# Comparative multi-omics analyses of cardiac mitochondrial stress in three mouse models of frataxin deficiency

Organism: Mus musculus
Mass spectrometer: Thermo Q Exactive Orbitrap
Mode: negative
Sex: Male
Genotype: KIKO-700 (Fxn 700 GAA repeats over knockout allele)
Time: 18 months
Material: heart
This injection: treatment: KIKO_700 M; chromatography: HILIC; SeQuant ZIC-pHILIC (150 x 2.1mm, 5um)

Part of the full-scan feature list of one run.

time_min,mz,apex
8.40,132.982,4.3e4
8.40,88.935,2.2e4
8.40,256.996,2.0e4
8.42,383.983,3.0e4
8.42,88.821,2.5e4
8.42,166.054,2.3e4
8.42,367.061,2.3e4
8.42,169.025,1.9e4
8.44,131.071,4.1e4
8.44,256.236,1.9e4
8.46,217.083,1.1e5
8.46,215.025,3.4e4
8.46,263.016,3.1e4
8.46,304.955,2.8e4
8.46,200.020,2.4e4
8.46,272.045,1.8e4
8.48,89.048,1.4e5
8.48,152.002,7.1e4
8.48,345.080,5.2e4
8.48,89.037,4.0e4
8.48,192.067,2.6e4
8.48,195.933,2.2e4
8.48,108.020,2.1e4
8.48,128.030,1.9e4
8.48,269.212,1.6e4
8.48,288.978,1.5e4
8.50,222.952,1.1e5
8.50,204.000,9.7e4
8.50,94.972,9.7e4
8.50,301.981,8.2e4
8.50,309.015,3.8e4
8.50,148.970,3.1e4
8.50,377.966,2.6e4
8.50,187.010,2.3e4
8.50,129.092,2.1e4
8.50,386.958,2.0e4
8.50,116.043,1.8e4
8.50,181.051,1.7e4
8.50,101.981,1.7e4
8.50,231.943,1.7e4
8.50,195.041,1.6e4
8.52,225.927,7.4e4
8.52,209.949,6.3e4
8.52,286.003,5.1e4
8.52,206.974,5.0e4
8.52,391.021,3.3e4
8.52,143.021,3.3e4
8.52,686.140,3.0e4
8.52,114.002,2.5e4
8.52,149.035,2.3e4
8.52,368.006,2.0e4
8.52,311.990,1.9e4
8.52,162.940,1.6e4
8.52,157.062,1.5e4
8.54,85.004,1.5e4
8.56,169.017,7.7e4
8.56,142.998,6.3e4
8.56,152.023,5.1e4
8.56,149.988,4.8e4
8.56,210.038,3.6e4
8.56,109.000,2.9e4
8.56,211.082,2.3e4
8.56,139.040,2.3e4
8.56,201.021,1.8e4
8.56,250.951,1.7e4
8.56,171.041,1.7e4
8.56,293.038,1.4e4
8.58,361.989,2.5e4
8.58,225.995,1.9e4
8.58,151.032,1.9e4
8.58,286.024,1.9e4
8.58,273.076,1.9e4
8.58,305.023,1.5e4
8.58,441.018,1.5e4
8.58,129.032,1.4e4
8.58,166.062,1.4e4
8.58,208.972,1.3e4
8.60,213.013,6.6e4
8.60,213.124,5.7e4
8.60,290.136,4.6e4
8.60,177.967,3.3e4
8.60,228.084,2.9e4
8.60,263.117,2.7e4
8.60,91.031,2.4e4
8.60,192.991,1.6e4
8.63,128.040,2.4e4
8.63,109.007,2.4e4
8.63,76.012,2.2e4
8.63,128.039,2.1e4
8.63,125.900,2.0e4
8.63,244.985,1.4e4
8.63,125.047,1.3e4
8.63,459.970,1.2e4
8.65,89.008,3.1e4
8.65,178.978,2.0e4
8.65,190.051,1.5e4
8.67,168.066,2.3e4
8.67,456.995,1.9e4
8.67,153.056,1.6e4
8.67,119.025,1.2e4
8.69,202.072,2.2e4
8.69,138.002,1.6e4
8.71,195.044,4.1e4
8.71,181.025,2.1e4
8.71,169.050,2.0e4
8.71,236.992,1.5e4
8.73,286.089,2.9e4
8.73,150.042,2.5e4
8.73,381.082,1.6e4
8.73,191.035,1.6e4
8.73,160.040,1.4e4
8.75,155.010,5.6e4
8.75,305.096,2.9e4
8.75,110.001,2.6e4
8.75,186.002,2.4e4
8.75,283.078,1.9e4
8.75,261.988,1.6e4
8.75,149.946,1.4e4
8.75,175.051,1.4e4
8.75,185.045,1.3e4
8.75,218.103,1.3e4
8.77,431.586,2.4e4
8.77,447.194,1.9e4
8.79,127.001,6.1e4
8.79,545.303,3.7e4
8.79,202.029,2.3e4
8.79,243.036,2.2e4
8.79,302.052,2.0e4
8.79,540.349,1.8e4
8.79,145.041,1.6e4
8.79,97.029,1.5e4
8.79,128.018,1.4e4
8.79,127.034,1.4e4
8.79,153.067,1.3e4
8.81,378.108,6.5e4
8.81,187.109,3.1e4
8.81,384.199,2.8e4
8.81,357.180,1.9e4
8.81,221.117,1.7e4
8.81,146.036,1.7e4
8.81,143.054,1.6e4
8.81,125.044,1.5e4
8.81,222.098,1.4e4
8.81,232.046,1.3e4
8.83,89.002,1.3e5
8.83,218.140,9.2e4
8.83,250.129,8.6e4
8.83,138.031,4.9e4
8.83,299.092,4.6e4
8.83,544.308,3.4e4
8.83,89.008,2.6e4
8.83,347.025,2.1e4
8.83,193.072,2.0e4
8.83,225.055,1.9e4
8.83,111.028,1.5e4
8.85,206.103,1.1e5
8.85,542.329,7.7e4
8.85,175.025,2.6e4
8.85,320.062,2.4e4
8.85,518.284,2.3e4
8.85,703.433,2.2e4
8.85,278.078,2.1e4
8.85,192.991,1.7e4
8.85,163.999,1.5e4
8.85,72.009,1.3e4
8.87,220.108,3.5e4
8.87,88.012,2.4e4
8.87,272.125,1.5e4
8.87,284.268,1.4e4
8.87,170.082,1.4e4
8.89,144.030,1.4e5
8.89,156.005,1.3e5
8.89,89.046,1.3e5
8.89,190.036,1.2e5
8.89,226.012,1.2e5
8.89,183.027,6.8e4
8.89,187.072,4.3e4
8.89,201.088,3.6e4
8.89,171.077,3.3e4
8.89,118.041,2.3e4
8.89,171.041,1.9e4
8.89,185.118,1.7e4
8.89,463.228,1.6e4
8.89,111.045,1.5e4
8.89,113.989,1.5e4
8.89,100.012,1.5e4
8.89,162.056,1.5e4
8.89,154.037,1.4e4
8.89,277.144,1.3e4
8.91,302.122,1.3e5
8.91,169.098,4.0e4
8.91,259.013,3.8e4
8.91,166.054,2.5e4
8.91,149.010,2.5e4
8.91,182.013,2.3e4
8.91,191.010,1.3e4
8.93,89.003,1.0e5
8.93,341.172,7.1e4
8.93,138.031,4.7e4
8.93,362.131,4.3e4
